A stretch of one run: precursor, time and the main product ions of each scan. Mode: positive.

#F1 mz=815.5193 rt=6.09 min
mz,intensity
216.980,17
245.078,18
274.952,19
288.160,15
296.031,14
321.890,14
475.192,21
537.390,92
538.386,50
539.396,31
559.753,18
602.355,16
639.161,18
683.434,23
691.020,15
756.129,18
781.470,18
815.510,100

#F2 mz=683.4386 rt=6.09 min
mz,intensity
110.983,11
133.098,13
143.060,11
155.064,12
169.089,16
170.094,12
236.998,11
316.173,11
331.169,12
363.780,14
419.226,12
448.917,14
510.343,15
529.063,12
557.283,15
597.335,26
681.089,13
683.434,100

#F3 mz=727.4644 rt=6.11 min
mz,intensity
139.072,3
170.093,4
215.118,4
227.123,4
230.100,6
250.769,4
261.091,4
271.147,4
365.136,4
403.227,4
446.264,4
464.248,4
603.161,4
641.349,7
641.365,4
642.356,9
665.703,4
727.458,100

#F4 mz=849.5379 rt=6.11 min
mz,intensity
217.946,5
300.921,5
303.981,5
330.376,7
335.126,30
335.218,5
336.118,5
337.106,8
338.097,5
421.148,5
508.012,5
537.221,6
537.393,100
538.397,42
539.402,12
540.392,7
540.432,7
562.478,6

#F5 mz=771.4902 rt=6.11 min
mz,intensity
141.050,9
224.944,9
232.096,10
244.125,11
253.928,12
257.917,9
320.884,9
331.172,10
335.212,11
371.135,10
403.182,12
420.107,10
461.132,13
539.095,9
685.350,10
752.117,9
769.112,9
771.488,100

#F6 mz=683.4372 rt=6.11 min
mz,intensity
111.040,5
146.145,5
162.021,5
184.098,5
225.141,4
258.144,4
261.095,5
265.215,4
329.133,4
340.293,4
359.198,4
470.263,5
563.753,4
597.324,10
601.251,4
612.361,4
627.410,5
683.434,100

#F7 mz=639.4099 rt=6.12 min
mz,intensity
171.061,20
172.060,19
199.093,17
200.097,19
215.125,18
234.995,18
257.138,17
273.150,48
301.140,43
322.143,25
331.174,17
354.894,21
376.195,19
445.680,18
474.927,21
477.681,19
553.314,18
639.404,100

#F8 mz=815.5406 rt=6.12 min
mz,intensity
243.119,3
288.937,2
301.143,8
303.228,3
319.214,2
320.125,3
382.774,4
511.112,3
520.846,3
536.013,3
536.801,2
537.391,100
537.457,3
538.397,43
539.399,11
540.400,9
557.396,2
619.826,3

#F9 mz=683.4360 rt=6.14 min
mz,intensity
125.071,4
142.076,4
171.057,3
199.091,5
232.098,4
258.928,3
313.203,3
315.198,5
331.173,4
341.101,3
369.074,3
394.161,3
463.255,4
596.943,3
642.757,3
680.161,3
680.461,4
683.430,100

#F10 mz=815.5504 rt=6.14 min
mz,intensity
217.745,3
234.988,3
240.274,3
301.142,12
330.954,3
361.149,3
364.060,3
385.168,3
473.985,3
524.229,3
537.275,3
537.391,100
538.397,59
538.892,3
539.390,13
540.397,7
541.565,3
613.956,3

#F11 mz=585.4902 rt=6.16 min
mz,intensity
82.091,31
107.049,100
108.052,30
121.061,28
152.030,28
155.034,34
163.111,51
171.911,31
219.170,70
220.169,33
240.846,31
305.164,33
372.025,26
384.352,32
475.321,28
485.402,27
494.168,35
583.318,30

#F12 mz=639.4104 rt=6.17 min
mz,intensity
48.963,3
115.082,3
115.112,3
127.035,5
139.070,3
156.063,3
157.088,3
171.072,3
185.076,3
186.082,3
287.154,6
364.253,3
366.033,3
385.167,3
419.233,3
468.292,3
553.287,7
639.405,100

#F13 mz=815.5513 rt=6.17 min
mz,intensity
254.251,3
301.140,4
305.199,4
322.779,4
369.210,3
370.207,4
400.282,3
423.663,3
529.447,3
533.705,4
537.391,100
538.397,38
539.389,13
540.388,4
558.025,3
616.326,4
658.746,3
713.859,3

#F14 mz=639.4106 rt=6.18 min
mz,intensity
95.122,6
111.044,7
127.035,7
155.062,7
157.076,6
183.106,6
198.964,6
217.267,9
263.125,6
271.148,7
278.946,6
301.142,7
375.206,11
385.177,7
388.292,6
408.078,7
554.280,6
639.406,100

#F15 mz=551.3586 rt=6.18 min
mz,intensity
94.032,5
95.009,5
171.064,7
215.088,5
218.128,5
242.161,5
247.026,4
260.118,6
339.148,5
384.240,5
403.195,4
425.210,7
465.239,8
466.251,7
479.249,5
549.347,6
549.846,5
551.351,100

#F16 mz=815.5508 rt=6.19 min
mz,intensity
101.055,7
177.114,7
301.145,8
394.340,6
400.004,7
434.233,7
457.156,7
472.220,6
490.093,6
537.391,100
538.394,59
539.403,20
540.390,6
541.377,8
555.311,7
580.525,9
635.111,8
807.653,7

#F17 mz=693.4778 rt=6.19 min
mz,intensity
133.068,7
197.051,5
296.168,5
301.140,8
301.798,7
318.943,6
323.159,7
363.127,5
374.175,6
385.185,6
419.177,5
439.793,5
527.174,6
550.206,5
551.070,5
616.335,5
663.153,6
693.469,100

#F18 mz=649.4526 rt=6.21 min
mz,intensity
250.173,5
258.893,5
270.907,5
282.113,5
344.879,5
373.670,5
385.185,5
394.699,5
421.850,5
433.217,7
463.210,5
518.350,5
538.397,11
560.736,5
569.485,5
598.004,5
620.638,4
649.448,100

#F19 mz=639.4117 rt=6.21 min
mz,intensity
122.097,13
164.888,12
171.062,14
171.929,12
188.056,12
215.087,14
243.160,12
264.929,13
347.260,11
383.771,12
390.083,17
426.856,15
493.142,11
513.278,11
534.184,11
539.372,11
599.367,14
639.409,100

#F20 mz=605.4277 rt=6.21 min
mz,intensity
133.084,4
141.020,3
162.934,3
214.921,4
247.038,3
248.837,4
264.890,4
317.374,3
325.790,4
458.327,3
477.950,3
498.332,3
499.572,3
520.913,3
537.390,4
538.378,3
561.137,3
605.420,100

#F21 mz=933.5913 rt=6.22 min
mz,intensity
120.078,6
220.025,5
288.940,5
303.221,5
419.184,19
420.178,7
427.967,6
442.190,5
498.791,6
498.883,5
509.951,6
535.040,5
537.220,5
537.390,100
538.396,35
539.388,18
540.385,7
621.208,5

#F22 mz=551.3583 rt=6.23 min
mz,intensity
114.969,8
127.042,7
140.078,6
177.056,6
199.098,8
215.091,9
245.030,7
259.127,8
288.132,7
291.157,6
342.234,6
385.177,7
425.209,10
465.251,6
498.261,6
498.452,6
511.876,6
551.354,100

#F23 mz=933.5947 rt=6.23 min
mz,intensity
216.980,10
309.873,9
332.114,9
379.917,9
419.184,32
419.397,12
420.186,13
421.188,10
422.235,12
503.830,10
533.228,9
537.317,10
537.393,100
538.399,45
539.398,11
540.621,9
591.328,9
732.680,11

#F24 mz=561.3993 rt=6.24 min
mz,intensity
139.034,3
179.898,3
204.192,3
209.027,5
210.901,3
249.305,3
304.251,3
306.348,3
339.996,3
349.776,3
366.201,3
389.701,4
393.206,4
394.209,3
406.957,3
470.815,3
512.750,3
561.393,100

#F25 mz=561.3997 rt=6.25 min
mz,intensity
155.888,3
156.080,4
269.050,4
315.190,3
332.006,5
371.158,3
391.413,4
393.213,4
397.259,4
409.861,3
417.244,4
425.792,4
452.153,4
457.527,5
460.525,3
504.317,4
523.393,4
561.396,100

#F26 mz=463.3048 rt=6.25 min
mz,intensity
112.121,8
125.056,9
141.050,8
156.071,7
186.094,8
199.098,8
202.124,11
209.018,9
215.038,10
238.157,8
270.210,7
327.153,8
377.194,10
379.185,8
394.257,9
434.888,7
459.249,8
463.300,100

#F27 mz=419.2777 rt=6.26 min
mz,intensity
151.085,13
158.925,12
207.037,15
215.087,11
229.903,12
266.146,10
293.001,15
293.136,10
297.220,10
305.116,12
333.162,11
333.193,15
335.172,11
341.234,11
359.023,12
378.197,12
417.211,12
419.275,100

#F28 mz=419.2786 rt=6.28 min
mz,intensity
86.030,14
127.035,16
135.027,24
141.121,16
148.148,17
167.034,23
167.081,19
227.948,20
262.163,19
276.134,15
287.943,15
293.136,21
308.152,15
315.207,21
317.842,17
323.230,19
333.165,28
419.275,100

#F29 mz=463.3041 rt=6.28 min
mz,intensity
112.045,16
122.093,13
126.954,16
127.035,12
160.113,14
199.093,18
216.984,12
217.986,16
237.058,12
299.172,13
316.212,17
337.161,20
365.155,13
377.183,18
379.188,17
401.153,16
406.190,15
463.299,100

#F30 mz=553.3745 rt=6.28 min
mz,intensity
117.961,19
127.060,19
133.089,19
156.042,24
183.003,21
224.249,19
225.171,19
229.134,23
280.006,21
292.936,18
301.207,22
313.182,36
331.190,20
368.891,24
389.862,20
425.213,22
520.259,19
551.354,100

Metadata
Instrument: maXis
Preparation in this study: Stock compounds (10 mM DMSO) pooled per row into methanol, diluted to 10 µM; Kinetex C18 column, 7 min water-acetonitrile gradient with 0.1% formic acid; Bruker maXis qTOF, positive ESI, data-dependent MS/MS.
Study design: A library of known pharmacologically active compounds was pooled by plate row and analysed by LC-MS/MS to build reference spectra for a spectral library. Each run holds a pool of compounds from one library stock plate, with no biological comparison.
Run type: standard
Extract: methanol
Dose: 10 µM
Study: NIH Pharmacologically Active Library
MassIVE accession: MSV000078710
